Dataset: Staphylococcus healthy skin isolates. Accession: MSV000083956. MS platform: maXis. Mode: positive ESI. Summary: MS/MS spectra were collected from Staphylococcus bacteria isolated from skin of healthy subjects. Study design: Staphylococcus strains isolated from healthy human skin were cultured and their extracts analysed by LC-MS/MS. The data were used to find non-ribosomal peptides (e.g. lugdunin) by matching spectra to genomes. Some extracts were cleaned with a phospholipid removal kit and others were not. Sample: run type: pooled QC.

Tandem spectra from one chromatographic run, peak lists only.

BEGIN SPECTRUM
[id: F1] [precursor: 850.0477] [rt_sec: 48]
m/z (Th)	Rel. Int.
227.8959	5
227.9289	5
245.9321	8
258.9541	4
297.9524	4
299.9237	7
319.9123	4
319.9585	4
368.9926	4
431.9390	5
451.9520	7
458.9673	6
500.9987	4
563.9822	4
583.9995	6
655.9606	7
675.8221	4
675.9538	8
675.9896	8
807.8395	8
807.8820	16
807.9264	14
808.0054	100
808.8710	5
809.0029	10
810.0251	5
811.0331	4
850.0593	31
END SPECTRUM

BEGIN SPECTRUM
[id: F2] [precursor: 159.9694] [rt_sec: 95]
m/z (Th)	Rel. Int.
99.9494	49
114.0975	100
118.0662	58
128.9262	51
END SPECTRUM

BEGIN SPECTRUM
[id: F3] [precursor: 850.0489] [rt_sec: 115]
m/z (Th)	Rel. Int.
154.9902	5
164.9509	4
219.1151	4
225.9109	5
236.9565	5
245.9403	9
265.0129	4
282.9486	5
299.8923	6
320.9197	4
338.9258	5
348.9806	4
395.8633	4
411.9343	4
429.2287	5
431.9635	6
471.9528	7
501.0434	6
523.9151	6
543.9546	11
563.9711	6
615.9910	4
675.9758	12
807.8462	6
807.9991	100
808.9969	23
812.4615	4
850.0576	46
END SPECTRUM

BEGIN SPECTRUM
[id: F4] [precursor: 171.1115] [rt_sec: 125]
m/z (Th)	Rel. Int.
112.0733	24
143.9263	7
148.0243	33
165.9114	16
166.8816	7
171.1131	100
END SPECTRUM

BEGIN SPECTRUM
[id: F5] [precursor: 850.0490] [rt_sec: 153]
m/z (Th)	Rel. Int.
175.9727	4
216.9210	5
248.9006	5
266.9220	4
276.9456	4
293.0158	7
293.9941	4
299.9303	7
302.0809	7
318.0269	4
318.9167	4
319.9429	5
320.9239	4
342.9205	4
431.9522	4
471.9379	4
543.9654	9
563.9608	5
564.9692	4
583.9755	4
635.9608	6
655.9308	5
655.9908	4
675.9814	10
807.8118	5
808.0012	100
809.0042	20
850.0446	34
END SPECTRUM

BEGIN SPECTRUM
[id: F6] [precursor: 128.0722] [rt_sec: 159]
m/z (Th)	Rel. Int.
91.0507	23
99.0819	25
128.0740	100
END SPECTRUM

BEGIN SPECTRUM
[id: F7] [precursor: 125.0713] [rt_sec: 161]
m/z (Th)	Rel. Int.
81.0387	100
84.9620	69
95.0649	65
115.9662	49
END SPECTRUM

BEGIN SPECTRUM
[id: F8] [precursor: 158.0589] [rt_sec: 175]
m/z (Th)	Rel. Int.
91.0521	16
127.9361	3
135.9542	14
158.0593	100
END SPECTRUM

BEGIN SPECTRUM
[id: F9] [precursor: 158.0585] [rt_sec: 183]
m/z (Th)	Rel. Int.
115.9605	23
141.0871	16
153.0138	4
153.9577	11
158.0612	100
END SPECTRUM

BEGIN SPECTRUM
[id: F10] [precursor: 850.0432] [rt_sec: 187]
m/z (Th)	Rel. Int.
219.1043	6
232.9193	4
233.1314	4
250.0161	4
299.9272	4
319.9308	11
320.9199	6
323.9990	4
328.9709	4
329.9724	4
338.9002	4
359.9382	4
391.9349	4
431.9370	8
432.9793	6
451.9544	8
471.9487	7
514.7405	5
523.9464	5
563.9696	7
566.9804	4
593.0111	4
635.9448	5
669.5643	4
675.9630	10
807.9950	100
809.0045	24
850.0371	21
END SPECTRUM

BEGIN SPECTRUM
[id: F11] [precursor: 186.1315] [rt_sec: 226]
m/z (Th)	Rel. Int.
99.0632	11
127.0966	22
142.1239	14
144.9554	23
155.1225	16
161.9639	11
163.1156	100
181.1239	36
184.0406	5
186.1315	90
END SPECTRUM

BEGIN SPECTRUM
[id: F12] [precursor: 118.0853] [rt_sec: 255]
m/z (Th)	Rel. Int.
76.3737	16
76.9325	15
118.0861	100
END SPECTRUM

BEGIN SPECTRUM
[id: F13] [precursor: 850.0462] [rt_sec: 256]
m/z (Th)	Rel. Int.
219.1117	9
222.0895	13
234.9633	12
237.9444	9
245.9330	13
248.9184	9
250.9047	9
282.1478	10
299.9298	11
328.9586	9
377.9556	10
391.9312	16
411.9448	13
523.9654	12
543.9291	10
543.9884	19
563.9633	12
566.9260	9
569.9816	9
637.0376	11
675.9061	10
675.9532	13
675.9785	16
676.9656	13
807.9874	100
808.9481	10
809.0009	50
850.0425	58
END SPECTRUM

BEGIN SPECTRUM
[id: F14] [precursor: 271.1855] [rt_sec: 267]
m/z (Th)	Rel. Int.
153.1870	4
183.1375	16
211.0496	9
211.1472	17
212.1524	11
216.9806	10
237.0285	11
255.0902	6
271.1835	100
END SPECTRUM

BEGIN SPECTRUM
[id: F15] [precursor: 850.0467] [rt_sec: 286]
m/z (Th)	Rel. Int.
228.9146	14
234.9607	8
244.8964	8
245.9468	9
256.9580	9
293.1630	8
299.9310	12
330.9722	7
340.9419	7
352.9707	9
359.9726	7
406.7941	8
411.9252	7
435.8750	8
442.9899	8
463.1926	11
489.6993	9
543.9632	19
563.9282	9
635.9451	8
675.9817	12
695.9924	9
807.8585	8
808.0008	100
808.9465	12
809.0045	19
831.0588	7
850.0515	29
END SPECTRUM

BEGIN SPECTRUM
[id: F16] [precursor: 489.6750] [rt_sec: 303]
m/z (Th)	Rel. Int.
252.0754	7
260.0469	14
268.0940	100
269.1008	28
276.0844	12
278.9218	13
280.0586	10
281.0549	10
292.0909	10
294.0712	15
295.2105	17
298.0293	12
298.0808	9
316.0678	9
316.0880	10
333.7475	7
334.0926	20
334.1849	12
342.1126	20
343.1129	11
361.4296	5
370.0907	8
370.1259	8
380.9802	12
388.1022	26
390.0970	10
406.0680	16
423.0529	12
END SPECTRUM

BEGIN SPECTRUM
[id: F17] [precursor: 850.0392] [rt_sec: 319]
m/z (Th)	Rel. Int.
190.0107	6
203.0995	7
221.9302	9
227.9254	10
248.9164	15
250.9113	9
269.0335	7
276.9741	7
277.9541	7
299.9297	9
347.6821	6
372.9358	6
410.0535	7
431.9557	6
451.9523	21
517.9219	7
543.9501	12
543.9875	7
563.8812	7
563.9582	9
675.9356	7
675.9928	23
696.9684	6
728.7673	8
807.9044	13
808.0073	100
808.9235	9
809.0057	19
END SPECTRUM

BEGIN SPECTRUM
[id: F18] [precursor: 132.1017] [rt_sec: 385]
m/z (Th)	Rel. Int.
86.0964	29
121.9866	16
132.0996	100
END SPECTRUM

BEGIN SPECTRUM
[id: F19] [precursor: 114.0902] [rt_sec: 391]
m/z (Th)	Rel. Int.
86.0570	36
87.0798	40
90.9414	18
114.0889	100
END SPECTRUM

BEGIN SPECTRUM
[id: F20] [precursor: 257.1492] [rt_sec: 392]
m/z (Th)	Rel. Int.
88.0935	4
133.0798	9
198.1319	14
257.1506	100
END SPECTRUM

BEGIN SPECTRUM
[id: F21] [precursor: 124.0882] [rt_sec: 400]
m/z (Th)	Rel. Int.
123.0233	17
123.0937	46
124.0323	19
124.0583	16
124.0878	100
END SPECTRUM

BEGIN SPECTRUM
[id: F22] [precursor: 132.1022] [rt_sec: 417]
m/z (Th)	Rel. Int.
79.9684	4
86.0938	19
87.1026	12
90.9001	6
132.1035	100
END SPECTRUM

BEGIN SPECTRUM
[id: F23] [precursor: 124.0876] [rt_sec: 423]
m/z (Th)	Rel. Int.
83.3071	6
124.0866	100
END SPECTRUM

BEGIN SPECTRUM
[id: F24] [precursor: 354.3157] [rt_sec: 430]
m/z (Th)	Rel. Int.
95.0204	30
113.0812	30
124.0829	16
182.1958	29
191.1735	19
195.1702	29
252.2823	11
262.2146	19
294.9722	23
310.2842	27
313.2902	43
314.2687	28
316.1081	8
327.1381	15
331.3018	83
332.3002	18
338.3401	21
339.1936	19
349.3058	5
352.2589	16
354.3190	100
END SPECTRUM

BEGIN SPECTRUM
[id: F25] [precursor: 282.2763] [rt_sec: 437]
m/z (Th)	Rel. Int.
184.9342	22
199.0651	30
223.0829	49
247.2541	90
248.2499	100
260.7856	30
265.2523	76
266.2566	81
280.1974	73
END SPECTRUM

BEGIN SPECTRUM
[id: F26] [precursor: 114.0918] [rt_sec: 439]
m/z (Th)	Rel. Int.
88.4165	8
92.4134	8
110.5153	33
114.0941	100
END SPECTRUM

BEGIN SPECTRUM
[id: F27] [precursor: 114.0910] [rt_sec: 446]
m/z (Th)	Rel. Int.
112.0188	9
114.0906	100
END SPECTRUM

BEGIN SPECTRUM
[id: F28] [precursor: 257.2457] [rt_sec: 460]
m/z (Th)	Rel. Int.
89.0606	31
97.0986	91
124.9693	12
125.0952	19
188.1697	74
197.1284	100
216.2036	55
END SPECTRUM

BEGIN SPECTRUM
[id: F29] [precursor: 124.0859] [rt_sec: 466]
m/z (Th)	Rel. Int.
98.1201	7
124.0883	100
END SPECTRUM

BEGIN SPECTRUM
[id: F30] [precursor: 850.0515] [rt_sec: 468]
m/z (Th)	Rel. Int.
163.0002	17
227.0123	11
256.8211	9
267.3360	9
322.9375	11
323.1469	9
370.9818	12
375.3340	11
406.3241	13
409.9512	13
450.9383	10
451.9439	9
453.9360	10
460.9994	11
543.9583	17
563.9707	12
579.5287	12
593.5205	13
643.7177	9
675.9755	13
695.9717	9
786.3817	11
807.9443	42
808.0024	100
809.0151	15
809.9859	11
819.0301	9
850.0479	92
END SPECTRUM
